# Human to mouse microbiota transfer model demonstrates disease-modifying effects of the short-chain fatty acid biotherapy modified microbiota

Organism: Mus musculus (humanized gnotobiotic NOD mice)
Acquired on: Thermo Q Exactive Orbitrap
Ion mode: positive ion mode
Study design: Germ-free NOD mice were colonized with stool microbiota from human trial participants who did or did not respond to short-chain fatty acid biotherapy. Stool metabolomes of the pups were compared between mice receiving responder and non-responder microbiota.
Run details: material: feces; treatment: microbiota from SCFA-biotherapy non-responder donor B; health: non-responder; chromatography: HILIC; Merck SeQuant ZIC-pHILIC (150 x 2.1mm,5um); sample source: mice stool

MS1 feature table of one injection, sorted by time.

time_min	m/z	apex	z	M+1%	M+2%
20.91	255.6560	1.3e6	-	-	-
20.91	289.1661	1.3e6	-	-	-
20.91	323.1597	1.3e6	-	-	-
20.91	165.1027	1.1e6	-	-	-
20.92	207.6399	1.4e6	-	-	-
20.95	317.1709	4.9e6	-	-	-
20.95	347.1829	3.5e6	-	-	-
20.95	343.1868	2.2e6	-	-	-
20.95	402.2208	1.4e6	-	-	-
20.97	301.1393	1.9e6	-	-	-
20.97	399.1756	1.2e6	-	-	-
20.99	123.0919	2.4e6	-	-	-
20.99	417.2455	1.0e6	-	-	-
21.00	382.1978	4.2e6	1	23	-
21.00	362.2043	4.0e6	1	20	-
21.00	327.2038	3.1e6	-	-	-
21.00	429.2467	2.9e6	-	-	-
21.00	285.1450	2.5e6	-	-	-
21.00	324.1921	1.9e6	-	-	-
21.00	274.2132	1.9e6	-	-	-
21.00	341.1709	1.6e6	-	-	-
21.00	216.1349	1.2e6	-	-	-
21.00	387.2336	1.1e6	-	-	-
21.02	137.6103	3.7e6	-	-	-
21.02	224.1404	3.2e6	-	-	-
21.02	228.1704	1.3e6	-	-	-
21.02	443.2511	1.3e6	-	-	-
21.05	224.1305	2.4e6	-	-	-
21.05	266.1245	1.0e6	-	-	-
21.06	314.1806	1.6e6	-	-	-
21.06	311.1739	1.3e6	-	-	-
21.06	373.1967	1.3e6	-	-	-
21.08	297.1449	1.7e6	1	21	-
21.09	262.1557	1.7e6	-	-	-
21.11	209.1291	4.0e6	-	-	-
21.11	416.2056	2.9e6	-	-	-
21.11	134.1179	1.6e6	-	-	-
21.11	165.1134	1.3e6	-	-	-
21.11	246.1566	1.3e6	-	-	-
21.13	139.0182	3.5e6	-	-	-
21.13	325.1878	2.2e6	1	20	-
21.13	265.1115	1.9e6	-	-	-
21.14	278.1505	4.0e6	-	-	-
21.14	331.1492	1.9e6	-	-	-
21.14	335.1726	1.8e6	-	-	-
21.14	92.0708	1.8e6	-	-	-
21.14	166.1079	1.7e6	-	-	-
21.14	317.0979	1.1e6	-	-	-
21.14	254.1501	9.9e5	-	-	-
21.16	244.1660	3.8e6	-	-	-
21.16	303.1686	2.5e6	-	-	-
21.16	340.1877	2.3e6	-	-	-
21.16	266.1617	1.7e6	-	-	-
21.16	324.1561	1.3e6	-	-	-
21.16	106.0865	1.3e6	-	-	-
21.16	260.1973	1.2e6	-	-	-
21.16	254.6481	1.0e6	-	-	-
21.17	244.1384	2.4e6	1	22	-
21.17	286.6619	1.6e6	-	-	-
21.17	284.1602	1.3e6	-	-	-
21.17	141.0512	1.2e6	-	-	-
21.20	279.1553	1.1e6	-	-	-
21.22	374.1928	5.1e6	1	24	-
21.24	269.1502	4.5e6	-	-	-
21.24	345.1854	4.1e6	1	13	-
21.24	275.1508	3.8e6	-	-	-
21.24	273.1567	3.4e6	1	16	-
21.24	386.1920	1.9e6	-	-	-
21.25	291.6358	1.9e6	2	31	-
21.25	296.1611	1.7e6	-	-	-
21.25	368.1816	1.3e6	-	-	-
21.28	417.1861	3.0e6	1	29	-
21.28	274.1764	1.2e6	-	-	-
21.30	303.2025	1.6e6	-	-	-
21.30	330.1659	1.4e6	-	-	-
21.30	404.2023	1.4e6	-	-	-
21.31	163.1082	3.5e6	1	8	-
21.31	230.1504	1.7e6	-	-	-
21.31	425.1919	1.6e6	-	-	-
21.31	294.1937	1.5e6	-	-	-
21.31	338.1714	1.1e6	-	-	-
21.33	188.1400	1.3e6	-	-	-
21.33	166.0902	1.0e6	-	-	-
21.34	416.1557	2.0e6	1	28	-
21.34	359.1817	1.5e6	-	-	-
21.34	125.0382	1.1e6	-	-	-
21.36	191.1396	1.4e6	-	-	-
21.38	442.1993	1.3e6	1	31	-
21.39	214.1555	1.1e6	-	-	-
21.41	327.2033	3.3e6	1	18	-
21.41	195.1135	1.7e6	1	19	-
21.42	236.1764	2.1e6	-	-	-
21.42	360.1788	2.1e6	-	-	-
21.42	437.1401	1.3e6	-	-	-
21.44	97.9915	4.9e6	-	-	-
21.46	132.1022	2.0e6	1	13	44
21.47	146.1656	4.6e6	-	-	-
21.47	247.1855	4.0e6	1	11	-
21.47	274.1493	1.6e6	-	-	-
21.49	182.1029	5.0e6	1	7	-
